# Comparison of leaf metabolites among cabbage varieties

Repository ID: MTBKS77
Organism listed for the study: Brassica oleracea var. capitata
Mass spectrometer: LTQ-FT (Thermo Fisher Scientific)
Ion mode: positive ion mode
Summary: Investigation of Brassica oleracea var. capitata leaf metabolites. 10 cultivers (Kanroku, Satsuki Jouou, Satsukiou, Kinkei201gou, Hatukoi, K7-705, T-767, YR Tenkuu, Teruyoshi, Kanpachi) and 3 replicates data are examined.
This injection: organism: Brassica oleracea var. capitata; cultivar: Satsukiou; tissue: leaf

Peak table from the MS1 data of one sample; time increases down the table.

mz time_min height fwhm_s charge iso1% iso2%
711.485 41.37 1.3e4 24 - - -
724.456 41.37 1.2e4 58 - - -
540.927 41.37 1.1e4 56 - - -
1134.745 41.37 1.1e4 74 - - -
1124.755 41.37 9.6e3 60 - - -
540.624 41.37 8.3e3 18 - - -
376.051 41.37 6.9e3 18 - - -
1123.717 41.40 2.1e4 118 1 70 -
495.114 41.44 1.9e4 20 - - -
612.289 41.44 1.2e4 22 - - -
378.049 41.44 9.6e3 38 - - -
376.021 41.44 9.6e3 20 - - -
850.494 41.47 8.7e3 28 - - -
726.345 41.50 1.3e4 20 - - -
1147.755 41.50 1.2e4 20 - - -
810.956 41.50 7.9e3 20 - - -
469.353 41.54 4.4e4 20 - - -
778.499 41.54 3.4e4 142 - - -
778.523 41.54 3.2e4 78 - - -
1121.731 41.54 1.9e4 72 - - -
1495.791 41.54 1.5e4 84 - - -
327.271 41.54 1.5e4 26 - - -
833.540 41.54 1.1e4 14 - - -
728.366 41.54 1.1e4 50 - - -
380.037 41.57 2.1e4 6 - - -
833.472 41.57 1.7e4 222 - - -
686.453 41.57 1.4e4 22 - - -
702.477 41.57 9.4e3 18 - - -
249.206 41.64 1.6e4 22 - - -
696.468 41.64 1.1e4 80 - - -
818.914 41.67 1.9e4 60 - - -
1120.659 41.67 8.5e3 12 - - -
266.228 41.67 6.6e3 40 - - -
308.000 41.70 2.1e4 10 - - -
1125.612 41.70 8.5e3 16 - - -
1102.770 41.74 6.6e3 28 - - -
779.526 41.77 2.1e4 58 - - -
686.512 41.77 8.5e3 14 - - -
1101.631 41.80 1.5e4 32 - - -
235.185 41.80 1.1e4 64 - - -
338.334 41.80 8.4e3 70 - - -
540.621 41.80 8.3e3 14 - - -
850.525 41.80 5.4e3 14 - - -
493.117 41.84 1.7e4 79 - - -
1118.795 41.84 8.7e3 40 - - -
559.340 41.84 5.5e3 10 - - -
778.558 41.87 1.5e4 86 - - -
709.496 41.87 1.4e4 40 - - -
778.574 41.87 1.2e4 26 - - -
640.286 41.90 1.4e4 90 - - -
1219.778 41.90 8.7e3 16 - - -
836.538 41.94 1.8e4 72 - - -
327.271 41.94 1.7e4 16 - - -
378.018 41.94 1.0e4 50 - - -
810.955 41.94 7.0e3 12 - - -
707.406 41.94 6.0e3 12 - - -
725.439 41.94 5.8e3 14 - - -
376.287 41.97 8.6e3 40 - - -
834.474 41.97 8.0e3 28 - - -
836.520 41.97 7.9e3 30 - - -
726.392 41.97 7.2e3 24 - - -
266.232 42.00 3.8e4 60 - - -
709.467 42.00 2.1e4 10 - - -
341.250 42.00 1.2e4 30 - - -
596.477 42.00 1.2e4 10 - - -
1293.754 42.00 1.0e4 16 - - -
701.475 42.00 9.1e3 34 - - -
308.000 42.03 2.3e4 30 - - -
253.086 42.03 2.1e4 28 - - -
1119.767 42.03 1.0e4 52 - - -
779.502 42.07 1.6e4 144 - - -
852.561 42.07 1.6e4 56 - - -
377.046 42.07 1.1e4 56 - - -
702.473 42.07 7.9e3 26 - - -
685.466 42.10 1.2e4 44 - - -
1101.556 42.10 8.1e3 20 - - -
380.038 42.13 2.1e4 22 - - -
1102.617 42.13 1.2e4 60 - - -
610.306 42.13 1.0e4 110 - - -
378.049 42.13 9.3e3 46 - - -
377.049 42.13 7.5e3 12 - - -
541.614 42.17 1.0e4 24 - - -
223.483 42.17 8.5e3 28 - - -
1146.755 42.20 1.4e4 72 - - -
702.527 42.20 7.3e3 18 - - -
327.271 42.23 1.3e4 24 - - -
688.491 42.23 9.4e3 20 - - -
1140.577 42.23 8.5e3 28 - - -
382.029 42.27 3.0e4 114 - - -
308.000 42.27 2.5e4 24 - - -
729.527 42.27 1.4e4 40 - - -
584.417 42.27 1.1e4 18 - - -
707.493 42.27 1.1e4 48 - - -
376.051 42.27 6.2e3 36 - - -
480.308 42.30 2.1e4 12 - - -
1315.738 42.30 1.1e4 56 - - -
378.018 42.30 9.1e3 10 - - -
235.036 42.33 2.8e4 10 - - -
641.270 42.33 1.6e4 16 - - -
1317.753 42.33 1.6e4 100 - - -
591.499 42.33 7.1e3 14 - - -
727.331 42.33 7.0e3 28 - - -
835.490 42.33 6.4e3 20 - - -
338.341 42.37 3.7e4 28 - - -
1119.652 42.37 1.6e4 243 - - -
709.510 42.37 1.1e4 42 - - -
833.542 42.37 6.5e3 12 - - -
341.250 42.40 9.7e3 14 - - -
726.471 42.40 8.9e3 118 - - -
309.991 42.40 6.6e3 24 - - -
609.046 42.40 6.4e3 14 - - -
249.206 42.43 1.4e4 36 - - -
758.570 42.43 1.3e4 66 - - -
1139.567 42.43 9.4e3 24 - - -
835.519 42.47 2.2e4 10 - - -
309.997 42.47 2.0e4 24 - - -
833.500 42.47 1.9e4 26 - - -
235.186 42.47 1.0e4 26 - - -
575.500 42.47 9.3e3 20 - - -
609.269 42.50 3.7e4 68 - - -
224.185 42.50 1.2e4 40 - - -
1104.705 42.53 1.2e4 122 - - -
709.496 42.57 1.4e4 18 - - -
711.463 42.57 1.1e4 152 - - -
685.507 42.57 9.9e3 148 - - -
379.047 42.57 5.4e3 14 - - -
376.022 42.60 1.4e4 16 - - -
545.943 42.60 1.0e4 14 - - -
1120.658 42.60 7.9e3 38 - - -
308.000 42.63 2.4e4 12 - - -
1124.723 42.63 1.4e4 16 - - -
745.502 42.63 1.2e4 95 - - -
1103.703 42.67 4.2e4 1549 - - -
380.028 42.67 2.6e4 10 - - -
327.271 42.67 1.8e4 66 - - -
710.451 42.67 1.3e4 44 - - -
382.037 42.67 5.7e3 34 - - -
696.468 42.70 1.2e4 71 - - -
378.018 42.70 1.2e4 16 - - -
480.157 42.73 2.3e4 40 - - -
338.341 42.77 2.9e4 12 - - -
1124.605 42.77 1.8e4 86 - - -
1219.779 42.77 1.7e4 40 - - -
555.175 42.77 1.4e4 18 - - -
223.489 42.77 1.1e4 14 - - -
383.367 42.77 1.1e4 28 - - -
596.475 42.77 1.0e4 42 - - -
835.535 42.80 4.0e4 345 - - -
671.464 42.80 2.5e4 208 - - -
685.466 42.80 1.3e4 20 - - -
1139.695 42.80 8.1e3 14 - - -
382.029 42.83 3.1e4 28 - - -
641.270 42.83 1.3e4 42 - - -
810.454 42.83 1.0e4 44 - - -
537.148 42.83 9.0e3 14 - - -
724.510 42.83 8.3e3 28 - - -
522.355 42.87 1.8e4 10 - - -
376.051 42.87 1.0e4 44 - - -
377.050 42.87 7.9e3 12 - - -
1123.718 42.90 2.0e4 40 - - -
1134.746 42.90 1.2e4 62 - - -
725.495 42.94 3.8e4 353 - - -
266.232 42.94 3.6e4 56 - - -
653.381 42.94 8.0e3 18 - - -
850.544 42.97 4.5e4 229 - - -
308.000 43.00 2.6e4 18 - - -
379.047 43.03 8.0e3 30 - - -
779.562 43.03 7.7e3 46 - - -
540.925 43.03 7.7e3 42 - - -
378.018 43.07 1.7e4 14 - - -
522.355 43.07 1.5e4 14 - - -
725.476 43.07 1.2e4 68 - - -
769.502 43.07 8.7e3 14 - - -
1118.793 43.07 8.7e3 47 - - -
338.341 43.14 2.1e4 24 - - -
309.997 43.14 2.1e4 14 - - -
541.616 43.14 1.0e4 18 - - -
669.448 43.14 7.9e3 30 - - -
541.281 43.17 3.4e4 151 - - -
376.021 43.17 1.8e4 20 - - -
249.206 43.17 1.4e4 24 - - -
826.560 43.17 9.2e3 22 - - -
640.286 43.17 8.8e3 44 - - -
727.486 43.17 8.4e3 16 - - -
851.505 43.17 6.7e3 18 - - -
685.496 43.20 1.7e4 252 - - -
555.175 43.20 1.2e4 26 - - -
556.173 43.20 1.0e4 20 - - -
810.341 43.20 7.7e3 28 - - -
381.028 43.20 6.8e3 31 - - -
1125.603 43.20 6.0e3 16 - - -
687.486 43.24 1.8e4 194 - - -
540.604 43.24 9.8e3 14 - - -
382.029 43.27 2.6e4 12 - - -
253.086 43.27 1.9e4 85 - - -
697.480 43.27 1.3e4 44 - - -
713.503 43.27 8.8e3 16 - - -
835.493 43.27 6.2e3 12 - - -
612.208 43.31 1.4e4 45 - - -
1124.722 43.31 1.4e4 26 - - -
381.035 43.34 3.9e4 26 - - -
707.433 43.34 2.2e4 312 1 53 -
376.021 43.34 1.0e4 21 - - -
834.503 43.37 1.4e4 52 - - -
377.047 43.37 1.1e4 33 - - -
540.927 43.37 8.8e3 85 - - -
223.488 43.37 8.4e3 20 - - -
708.484 43.37 7.9e3 74 - - -
308.000 43.41 2.6e4 17 - - -
309.997 43.41 1.9e4 12 - - -
266.232 43.44 3.2e4 19 - - -
1123.717 43.44 2.2e4 16 - - -
1124.756 43.44 1.3e4 39 - - -
1315.740 43.44 1.1e4 23 - - -
712.469 43.44 6.8e3 20 - - -
685.466 43.51 1.9e4 77 - - -
338.341 43.51 1.5e4 10 - - -
1102.629 43.51 1.2e4 90 - - -
379.045 43.51 1.2e4 19 - - -
612.289 43.51 1.0e4 19 - - -
686.499 43.51 9.1e3 17 - - -
378.018 43.55 1.1e4 17 - - -
703.510 43.58 2.8e4 351 - - -
707.481 43.58 1.6e4 117 - - -
640.288 43.58 9.8e3 21 - - -
382.029 43.61 2.9e4 33 - - -
376.021 43.61 1.5e4 52 - - -
598.491 43.61 1.4e4 126 - - -
1101.633 43.61 1.2e4 72 - - -
726.493 43.61 1.1e4 31 - - -
824.543 43.61 9.6e3 21 - - -
621.376 43.61 8.3e3 17 - - -
717.470 43.61 7.3e3 27 - - -
693.420 43.61 6.7e3 17 - - -
782.570 43.65 1.1e4 87 - - -
389.111 43.65 9.7e3 31 - - -
1316.745 43.65 9.3e3 11 - - -
810.454 43.65 8.7e3 27 - - -
311.994 43.65 8.4e3 52 - - -
266.232 43.69 2.7e4 35 - - -
1495.786 43.69 1.7e4 118 - - -
223.489 43.69 1.4e4 27 - - -
726.525 43.69 8.7e3 19 - - -
811.879 43.69 7.4e3 25 - - -
338.341 43.72 1.4e4 19 - - -
1219.778 43.72 1.4e4 31 - - -
702.474 43.72 8.8e3 95 - - -
611.262 43.72 5.9e3 17 - - -
778.522 43.76 1.1e4 13 - - -
727.473 43.76 6.3e3 19 - - -
309.997 43.79 2.1e4 27 - - -
308.000 43.83 3.2e4 46 - - -
932.632 43.83 1.4e4 70 - - -
672.468 43.83 6.7e3 29 - - -
1140.578 43.83 5.3e3 11 - - -
595.471 43.86 1.9e4 143 - - -
545.943 43.86 1.4e4 69 - - -
713.503 43.86 1.1e4 29 - - -
702.523 43.86 8.6e3 23 - - -
591.498 43.89 1.2e4 50 - - -
1318.754 43.89 9.9e3 33 - - -
1101.769 43.89 9.7e3 48 - - -
224.185 43.89 8.3e3 29 - - -
469.354 43.93 4.7e4 301 - - -
834.475 43.93 1.4e4 31 - - -
540.600 43.93 1.2e4 25 - - -
811.903 43.93 9.7e3 21 - - -
599.503 43.93 9.4e3 70 - - -
857.515 43.96 9.9e3 8 - - -
551.853 44.00 2.0e4 52 - - -
1095.570 44.00 1.4e4 17 - - -
1134.746 44.00 1.3e4 23 - - -
610.306 44.00 1.1e4 96 - - -
802.559 44.00 9.8e3 12 - - -
695.465 44.07 3.0e4 300 - - -
711.485 44.07 1.8e4 19 - - -
253.086 44.10 1.6e4 25 - - -
377.048 44.10 1.0e4 33 - - -
1118.791 44.10 9.0e3 25 - - -
235.187 44.10 6.5e3 16 - - -
810.955 44.10 6.3e3 27 - - -
495.114 44.14 2.6e4 188 - - -
754.537 44.14 1.1e4 31 - - -
1124.722 44.17 1.9e4 42 - - -
696.467 44.17 1.2e4 15 - - -
956.622 44.17 9.9e3 12 - - -
383.367 44.21 9.9e3 27 - - -
1120.654 44.21 8.7e3 83 - - -
610.273 44.24 1.1e4 27 - - -
610.210 44.24 7.5e3 31 - - -
573.487 44.28 3.6e4 292 - - -
696.468 44.28 1.7e4 15 - - -
1139.570 44.28 1.3e4 52 - - -
954.645 44.28 6.1e3 15 - - -
1124.536 44.31 7.4e3 33 - - -
685.451 44.34 2.5e4 349 1 37 -
697.480 44.34 1.8e4 29 - - -
353.724 44.34 8.3e3 15 - - -
1123.716 44.38 2.6e4 52 - - -
463.130 44.38 2.6e4 265 - - -
1104.705 44.38 1.2e4 85 - - -
1101.767 44.38 1.1e4 35 - - -
1125.607 44.38 1.1e4 100 - - -
710.471 44.38 1.1e4 15 - - -
775.536 44.41 3.4e4 41 1 40 -
266.232 44.41 3.1e4 27 - - -
493.117 44.41 2.2e4 136 - - -
718.547 44.41 1.6e4 31 - - -
1134.742 44.41 1.1e4 12 - - -
707.493 44.41 8.9e3 54 - - -
249.206 44.45 1.4e4 23 - - -
345.282 44.45 1.3e4 107 - - -
778.497 44.45 1.3e4 15 - - -
727.492 44.45 8.7e3 31 - - -
574.491 44.48 2.1e4 281 - - -
937.589 44.48 2.1e4 48 1 44 -
389.111 44.48 9.9e3 62 - - -
1140.583 44.48 7.1e3 12 - - -
727.510 44.52 3.4e4 387 - - -
709.447 44.52 2.0e4 328 - - -
1101.633 44.52 1.1e4 10 - - -
308.000 44.55 2.7e4 27 - - -
1315.737 44.55 1.5e4 44 - - -
540.934 44.55 7.9e3 33 - - -
834.408 44.55 7.9e3 27 - - -
686.499 44.55 7.8e3 15 - - -
382.029 44.59 3.3e4 46 - - -
249.206 44.59 1.4e4 63 - - -
954.558 44.59 1.3e4 64 - - -
609.238 44.59 1.3e4 166 - - -
713.503 44.59 1.2e4 39 1 70 -
701.476 44.59 9.9e3 33 - - -
810.939 44.59 9.3e3 46 - - -
378.049 44.59 9.3e3 116 - - -
685.507 44.59 9.2e3 65 - - -
932.632 44.59 7.1e3 17 - - -
376.052 44.59 6.3e3 29 - - -
591.498 44.59 6.0e3 27 - - -
597.487 44.62 3.2e4 393 - - -
266.232 44.62 3.1e4 14 - - -
802.560 44.62 1.3e4 56 - - -
391.284 44.62 9.5e3 15 - - -
702.469 44.62 8.2e3 17 - - -
810.454 44.66 8.5e3 52 - - -
614.486 44.69 2.6e4 60 - - -
378.018 44.69 1.0e4 17 - - -
683.465 44.73 3.5e4 173 - - -
1123.716 44.73 2.9e4 12 - - -
609.270 44.76 3.0e4 27 - - -
696.468 44.76 1.4e4 54 - - -
1318.759 44.76 1.3e4 46 - - -
382.038 44.76 6.6e3 17 - - -
309.997 44.79 2.3e4 46 - - -
623.379 44.79 1.5e4 14 - - -
1134.744 44.79 8.8e3 8 - - -
810.956 44.79 8.5e3 37 - - -
658.416 44.83 2.3e4 14 - - -
540.593 44.83 1.1e4 48 - - -
223.495 44.83 1.1e4 50 - - -
728.510 44.83 1.1e4 31 - - -
377.047 44.83 1.0e4 31 - - -
380.039 44.86 2.4e4 17 - - -
253.086 44.86 1.2e4 63 - - -
405.196 44.86 1.2e4 12 - - -
824.545 44.86 8.9e3 31 - - -
613.494 44.86 6.8e3 19 - - -
626.279 44.86 6.2e3 27 - - -
266.232 44.90 2.3e4 17 - - -
833.500 44.90 1.9e4 10 - - -
1123.534 44.90 8.0e3 21 - - -
693.449 44.93 3.5e4 527 1 48 -
309.997 44.93 2.2e4 10 - - -
345.282 44.93 1.6e4 21 - - -
686.455 44.97 9.3e3 12 - - -
726.472 45.00 1.0e4 153 - - -
610.306 45.00 8.7e3 44 - - -
955.562 45.00 7.4e3 21 - - -
686.499 45.00 7.4e3 10 - - -
308.000 45.03 3.2e4 15 - - -
710.451 45.03 1.2e4 106 - - -
1134.746 45.03 1.1e4 38 - - -
235.165 45.03 9.5e3 29 - - -
1102.639 45.03 6.2e3 21 - - -
709.496 45.07 1.6e4 31 - - -
726.493 45.07 1.2e4 15 - - -
713.503 45.07 1.1e4 65 - - -
376.052 45.07 6.2e3 19 - - -
378.018 45.10 1.2e4 15 - - -
672.468 45.10 1.1e4 17 - - -
1083.686 45.10 1.0e4 25 - - -
716.599 45.14 5.7e3 23 - - -
309.997 45.17 2.3e4 15 - - -
684.468 45.17 2.0e4 183 - - -
708.437 45.17 8.0e3 36 - - -
1146.753 45.21 1.4e4 32 - - -
731.462 45.21 9.5e3 25 - - -
688.490 45.21 8.1e3 8 - - -
382.029 45.24 2.8e4 21 - - -
266.232 45.24 2.5e4 40 - - -
712.489 45.24 1.2e4 17 - - -
